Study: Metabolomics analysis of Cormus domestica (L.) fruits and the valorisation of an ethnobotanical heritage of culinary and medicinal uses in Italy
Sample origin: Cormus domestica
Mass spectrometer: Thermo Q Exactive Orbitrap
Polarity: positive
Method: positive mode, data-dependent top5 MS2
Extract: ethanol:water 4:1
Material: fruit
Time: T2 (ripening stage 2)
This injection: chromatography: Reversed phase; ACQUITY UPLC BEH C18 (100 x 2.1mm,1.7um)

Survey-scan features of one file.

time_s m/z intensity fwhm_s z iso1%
430 249.1476 9.2e5 7 - -
430 149.1323 6.9e5 8 - -
432 383.2037 5.0e6 5 1 18
432 283.1879 2.9e6 4 - -
432 588.4091 1.4e6 4 2 62
432 181.1584 9.2e5 5 - -
432 163.1479 7.7e5 6 - -
432 305.1721 7.2e5 5 - -
433 279.1565 5.8e6 4 1 13
433 277.1409 2.9e6 5 1 17
433 357.1882 7.7e5 6 - -
433 439.2299 2.6e6 9 1 22
433 469.2405 6.4e5 6 - -
434 217.1432 5.3e6 4 1 13
434 203.1275 3.4e6 4 - -
434 353.1932 1.5e6 4 - -
434 311.1830 1.3e6 10 - -
434 185.1172 9.6e5 3 - -
435 203.0487 1.5e6 13 - -
435 162.9914 1.1e6 4 - -
436 235.1690 7.4e5 6 - -
437 265.1045 3.8e6 4 1 11
437 334.2738 3.5e6 4 - -
437 469.2041 1.2e6 4 - -
437 271.1902 1.1e6 8 - -
437 327.1779 9.8e5 18 - -
437 217.1795 9.2e5 4 - -
437 263.1252 7.9e5 5 - -
437 294.1756 6.7e5 9 - -
437 261.1459 2.0e6 4 - -
437 307.1514 1.8e6 9 1 19
437 209.1507 1.7e6 4 - -
437 162.9914 1.2e6 4 - -
437 151.1480 8.0e5 4 - -
437 285.1693 7.2e5 9 - -
437 169.1585 6.5e5 5 - -
438 135.0803 1.0e6 5 - -
439 241.1407 3.8e6 5 1 10
439 209.1144 2.7e6 6 1 11
439 144.1382 2.6e6 4 - -
439 187.1327 1.8e6 5 - -
440 239.1616 6.4e6 3 1 11
440 199.1691 1.7e6 9 - -
440 513.2667 7.2e5 6 - -
441 293.1722 4.5e6 8 - -
441 277.1410 1.7e6 4 - -
441 215.1640 6.6e5 8 - -
442 644.9514 1.9e6 4 2 92
442 443.2249 1.3e6 9 - -
442 622.9694 8.9e5 3 - -
442 244.2269 8.2e5 3 - -
443 195.0779 2.6e6 3 - -
443 239.1250 1.5e6 4 - -
443 173.0960 1.1e6 3 - -
443 319.1878 9.6e5 5 - -
444 381.1881 1.5e6 10 1 18
444 283.1879 1.3e6 6 - -
445 265.1772 4.0e6 4 - -
445 203.0487 1.3e6 11 - -
446 389.2506 1.6e6 7 1 22
446 139.0544 1.4e6 181 - -
447 191.1640 7.0e6 3 1 11
447 141.9585 3.3e6 54 - -
447 353.1933 2.1e6 5 - -
447 192.1381 1.9e6 3 - -
447 162.9915 1.2e6 9 - -
447 236.2218 1.2e6 4 - -
447 367.1725 1.1e6 43 - -
447 115.1116 1.0e6 4 - -
448 251.1252 2.9e6 4 - -
448 179.1038 1.9e6 3 - -
448 139.1116 1.7e6 8 - -
448 157.1222 1.1e6 5 - -
448 261.1096 1.1e6 5 - -
448 229.1435 7.4e5 4 - -
449 293.1358 1.3e6 4 - -
449 241.1770 1.2e6 5 - -
450 429.2457 2.4e6 4 1 23
450 295.1515 1.8e6 5 - -
450 179.1068 9.9e5 3 - -
450 178.1225 6.7e5 18 - -
450 701.4933 3.0e6 4 2 88
450 255.1566 1.7e6 6 - -
450 281.1359 1.5e6 4 - -
450 679.5115 1.3e6 3 2 94
450 690.5026 1.0e6 3 2 108
451 365.1932 1.4e6 8 1 19
451 275.1615 1.2e6 6 - -
451 162.9915 1.2e6 4 - -
451 221.1509 1.1e6 4 - -
451 253.1796 1.1e6 7 - -
452 237.1458 2.3e6 5 - -
452 151.1480 7.8e5 3 - -
452 193.1195 7.1e5 4 - -
453 265.1772 3.9e6 6 1 15
453 272.2582 8.8e5 8 - -
454 369.1882 5.5e6 9 1 19
454 241.1408 2.3e6 5 - -
454 199.1301 1.8e6 5 - -
454 223.0963 7.3e6 4 - -
454 385.2195 3.7e6 4 1 17
454 163.0388 2.4e6 4 - -
454 263.1616 2.4e6 5 - -
454 181.0494 2.2e6 4 - -
454 183.1742 1.2e6 6 - -
454 471.2200 1.0e6 6 - -
456 281.1722 4.0e6 10 1 17
456 265.1409 1.2e6 5 - -
457 758.0354 3.0e6 5 2 93
457 429.2458 1.7e6 6 - -
457 736.0538 1.3e6 4 2 85
457 173.1647 1.3e6 3 - -
457 747.0445 1.2e6 5 2 105
457 141.1272 8.2e5 9 - -
458 172.1694 1.4e6 4 - -
458 209.1537 1.1e6 5 - -
458 197.1141 8.5e5 3 - -
458 228.2320 7.0e5 3 - -
458 259.1295 6.6e5 8 - -
458 395.1674 1.7e6 4 - -
459 181.1222 1.3e6 5 - -
459 221.1146 1.3e6 3 - -
459 162.9915 1.1e6 10 - -
460 239.1251 2.0e6 5 - -
460 335.1827 1.3e6 13 - -
460 293.1359 9.3e5 4 - -
461 447.2198 2.4e6 4 - -
462 151.1480 4.0e6 3 - -
462 229.1796 2.9e6 4 - -
462 814.5775 2.2e6 5 2 96
462 169.1585 1.7e6 3 - -
462 215.1640 1.3e6 4 - -
462 159.0651 1.2e6 59 - -
462 337.1984 1.1e6 8 - -
462 550.7148 1.1e6 4 3 101
462 197.1536 1.0e6 9 - -
462 528.7329 9.0e5 5 3 129
462 803.5864 8.5e5 3 2 97
462 792.5955 7.7e5 4 2 103
463 186.2214 1.8e6 3 - -
464 221.1508 1.1e6 4 - -
464 363.1775 6.7e5 10 - -
464 183.1379 6.7e5 6 - -
465 263.1616 1.7e6 4 - -
465 233.1509 1.2e6 6 - -
465 244.2269 1.2e6 3 - -
465 437.2143 8.7e5 5 - -
465 193.1586 6.9e5 5 - -
466 239.1614 4.8e6 3 - -
466 241.1407 1.9e6 9 - -
466 566.4275 1.2e6 4 3 108
466 247.1301 6.4e5 3 - -
466 574.0892 6.4e5 3 - -
467 223.1688 2.1e6 5 - -
467 359.2038 1.5e6 4 - -
467 871.1196 1.5e6 4 2 93
467 588.4092 1.3e6 4 3 85
467 261.1459 1.2e6 7 - -
467 205.1585 7.3e5 6 - -
468 237.1846 1.1e6 6 - -
469 277.1773 5.4e6 5 1 18
469 255.1953 2.8e6 5 1 15
469 539.2095 1.7e6 3 - -
469 172.2058 1.1e6 4 - -
469 325.1621 9.5e5 6 - -
470 203.0488 1.4e6 24 - -
470 321.2035 8.1e5 5 - -
470 277.1409 2.7e6 4 - -
470 255.1589 2.0e6 4 - -
470 334.2738 8.4e5 5 - -
471 278.0279 1.8e6 4 - -
471 256.0458 1.8e6 4 - -
471 626.1040 1.3e6 3 3 95
471 383.2038 1.0e6 5 - -
471 604.1219 8.5e5 3 3 102
472 162.9915 1.3e6 134 - -
472 246.2426 9.1e5 3 - -
473 267.1929 2.8e6 4 - -
473 336.2895 8.3e5 4 - -
474 141.9585 3.7e6 6 - -
474 346.3103 6.3e6 9 1 27
474 266.1726 3.2e6 4 - -
474 244.1906 3.1e6 4 - -
474 226.1799 2.2e6 3 - -
474 423.2351 9.2e5 20 - -
475 202.2164 1.4e6 3 - -
475 297.1962 1.4e6 6 - -
475 74.0599 1.1e6 240 - -
475 663.7989 9.7e5 3 3 105
476 211.1301 3.3e6 4 - -
477 249.1847 1.5e6 5 - -
477 271.1666 9.7e5 6 - -
478 262.0330 2.7e6 4 - -
478 351.1776 2.2e6 10 1 20
478 237.1457 2.1e6 6 1 12
478 184.9854 1.6e6 155 - -
478 240.0509 1.5e6 3 - -
478 367.2090 1.1e6 34 - -
478 228.2320 1.0e6 4 - -
478 229.1797 9.5e5 11 - -
479 282.2039 5.5e6 4 1 14
479 228.1957 4.9e6 4 1 11
479 125.9861 4.8e6 69 - -
479 250.1776 4.4e6 4 - -
479 165.1273 1.4e6 4 - -
479 225.1485 7.9e5 6 - -
479 279.0933 5.4e6 4 1 20
479 301.0752 3.0e6 4 1 23
479 247.1303 1.6e6 4 - -
479 249.1459 7.7e5 7 - -
481 447.2926 1.2e6 7 1 27
482 129.0521 4.6e6 101 - -
482 295.1882 1.9e6 5 - -
482 225.1959 7.9e5 4 - -
482 226.1224 2.7e6 3 - -
482 248.1044 2.5e6 3 1 18
482 198.1851 8.5e5 3 - -
482 335.2191 8.2e5 5 - -
483 194.1514 3.7e6 3 - -
483 323.1828 9.6e5 11 - -
483 347.1827 9.5e5 5 - -
485 239.1251 5.9e6 4 1 11
485 217.1432 2.9e6 4 - -
485 383.1676 1.5e6 4 - -
485 411.2352 1.2e6 11 - -
485 228.2320 7.0e5 4 - -
486 346.3103 3.9e6 4 - -
486 245.1510 1.9e6 6 1 15
486 247.1666 1.6e6 4 - -
486 207.1741 1.2e6 6 - -
486 362.3051 9.7e5 6 - -
486 225.1848 7.6e5 14 - -
486 363.2140 7.4e5 10 - -
487 267.1929 2.8e6 5 - -
487 261.1459 2.2e6 4 - -
487 223.1679 1.9e6 6 - -
487 349.1984 1.0e6 16 - -
487 205.1585 6.9e5 5 - -
487 281.2086 8.1e5 5 - -
488 348.3259 5.5e6 8 1 24
488 251.1615 2.7e6 5 - -
488 291.1566 2.1e6 4 - -
488 269.1746 1.4e6 4 - -
488 115.0389 1.3e6 55 - -
488 243.1953 9.2e5 5 - -
489 118.9789 6.6e6 201 1 4
489 127.9792 2.2e6 159 - -
489 527.3343 1.1e6 4 - -
489 319.1878 9.4e5 8 - -
489 497.2348 6.6e5 6 - -
490 141.9585 4.2e6 39 - -
490 383.2037 1.1e6 6 - -
490 235.1301 7.7e5 11 - -
490 186.9809 6.5e5 143 - -
491 297.1694 3.3e6 3 1 17
491 319.1515 3.2e6 3 1 17
491 308.1853 1.8e6 4 - -
491 330.1674 1.6e6 4 - -
491 195.1380 8.3e5 8 - -
491 367.1725 1.2e6 5 - -
491 246.2426 1.2e6 3 - -
492 346.3103 4.3e6 3 1 25
492 249.2059 1.9e6 5 - -
492 253.1408 1.6e6 4 - -
492 263.0559 8.2e5 18 - -
493 173.9848 5.8e6 102 - -
493 194.1175 1.5e6 5 - -
494 125.9861 4.6e6 23 - -
494 350.9868 1.6e6 5 - -
494 348.9898 1.5e6 5 - -
494 329.0050 1.2e6 5 - -
494 327.0079 1.1e6 4 - -
494 193.1195 8.3e5 3 - -
495 134.9963 6.1e6 100 - -
495 255.1565 6.5e6 4 1 13
495 171.1377 1.3e6 6 - -
495 277.1430 1.2e6 4 - -
495 233.1745 8.0e5 3 - -
495 423.1988 6.4e5 5 - -
496 317.1358 5.2e6 4 1 19
496 237.1458 2.5e6 5 - -
496 197.1508 1.6e6 3 - -
496 311.1832 1.2e6 10 - -
496 149.0232 1.0e6 8 - -
497 172.1694 2.7e6 4 - -
497 461.2353 1.4e6 3 - -
497 194.1513 8.3e5 4 - -
498 267.1565 2.5e6 4 - -
499 276.2684 3.3e6 4 - -
499 259.0939 2.3e6 4 - -
499 163.0388 1.3e6 6 - -
499 353.2299 7.8e5 6 - -
499 275.1616 4.0e6 5 1 19
499 253.1796 2.7e6 4 - -
499 409.2195 1.4e6 15 1 21
499 235.1690 9.7e5 5 - -
500 346.3102 4.5e6 4 1 26
500 140.0680 1.7e6 101 - -
500 263.1252 1.7e6 3 - -
500 181.1221 9.8e5 5 - -
501 527.3341 3.9e6 4 1 31
501 469.3309 9.5e5 4 - -
501 367.1726 8.8e5 6 - -
501 505.3521 8.4e5 4 - -
502 299.1828 2.4e6 4 - -
502 351.2140 1.0e6 19 - -
502 250.1185 7.5e5 3 - -
503 203.0487 1.5e6 39 - -
503 348.3259 3.4e6 3 - -
503 244.2270 1.6e6 4 - -
503 351.1777 1.4e6 4 - -
503 280.9953 1.3e6 132 - -
503 305.2087 1.1e6 5 - -
503 321.2035 8.9e5 10 - -
503 311.2198 8.7e5 5 - -
503 203.0430 6.6e5 24 - -
504 255.1565 6.7e6 5 1 14
504 187.1327 1.4e6 5 - -
504 160.0054 1.3e6 119 - -
504 201.1484 1.1e6 5 - -
504 219.0263 1.1e6 103 - -
504 191.1793 9.6e5 3 - -
504 272.2582 9.1e5 6 - -
506 385.2194 2.2e6 3 - -
506 307.1879 1.6e6 8 - -
506 201.1848 8.0e5 3 - -
507 170.0963 7.3e5 9 - -
507 309.2035 5.1e6 4 1 15
507 227.1639 2.6e6 4 - -
507 209.1536 1.3e6 4 - -
507 287.2215 8.7e5 3 - -
508 343.2090 1.2e6 3 - -
508 505.3343 8.1e5 7 - -
510 317.1723 2.9e6 4 - -
510 277.1791 1.5e6 6 - -
511 252.2320 5.2e6 3 1 18
511 143.1065 3.8e6 4 - -
511 348.3259 3.8e6 3 - -
511 415.2113 2.5e6 3 - -
511 432.2379 1.3e6 3 - -
511 453.1671 1.2e6 3 - -
511 149.0960 8.8e5 3 - -
511 231.1589 7.9e5 4 - -
511 346.3103 5.6e6 4 1 22
512 228.2320 1.2e6 4 - -
512 269.1724 8.6e5 6 - -
513 132.9581 5.6e6 145 - -
513 125.9861 4.5e6 10 - -
513 307.2243 4.5e6 4 1 20
513 181.1221 1.3e6 5 - -
513 306.2638 1.1e6 3 - -
513 267.2317 9.9e5 4 - -
513 311.2196 8.6e5 6 - -
513 383.1996 7.9e5 3 - -
513 203.1042 6.6e5 4 - -
514 105.0334 2.4e6 4 - -
514 263.1616 1.1e6 5 - -
514 167.0703 1.1e6 5 - -
516 341.1569 6.1e6 4 1 15
516 258.2790 9.8e5 3 - -
516 309.2037 2.6e6 5 1 20
516 265.1773 1.0e6 9 - -
516 319.1751 9.2e5 3 - -
517 275.1615 2.3e6 4 - -
517 615.4034 1.7e6 3 - -
517 253.1796 1.5e6 4 - -
517 637.3850 1.1e6 3 - -
517 308.1851 9.6e5 3 - -
517 330.1673 8.2e5 3 - -
517 327.1783 8.0e5 5 - -
518 337.1044 7.7e5 3 - -
519 253.1408 5.7e6 4 1 13
519 231.1588 2.1e6 4 - -
519 274.2739 1.3e6 6 - -
519 281.1722 1.1e6 8 - -
519 305.2086 8.5e5 9 - -
519 203.0448 6.8e5 16 - -
520 299.1617 4.6e6 4 - -
520 335.2190 3.9e6 8 1 18
520 129.1272 2.4e6 4 - -
520 221.1171 2.1e6 3 - -
520 221.1508 1.4e6 5 - -
520 277.1792 1.3e6 4 - -
520 313.2371 9.5e5 10 - -
520 361.2346 9.2e5 6 - -
520 199.1691 4.7e6 4 1 12
520 111.1167 4.1e6 4 - -
520 348.3259 3.8e6 3 1 25
520 349.1984 1.2e6 5 - -
520 217.1796 1.1e6 4 - -
521 141.9584 3.5e6 7 - -
521 251.1978 1.5e6 5 - -
521 267.1565 1.3e6 4 - -
521 393.2245 7.3e5 27 - -
523 125.9861 4.5e6 22 - -
523 172.1694 2.6e6 4 - -
523 290.2841 1.7e6 3 - -
524 273.1096 9.3e5 3 - -
524 393.2609 6.7e5 6 - -
524 317.2084 1.3e6 3 - -
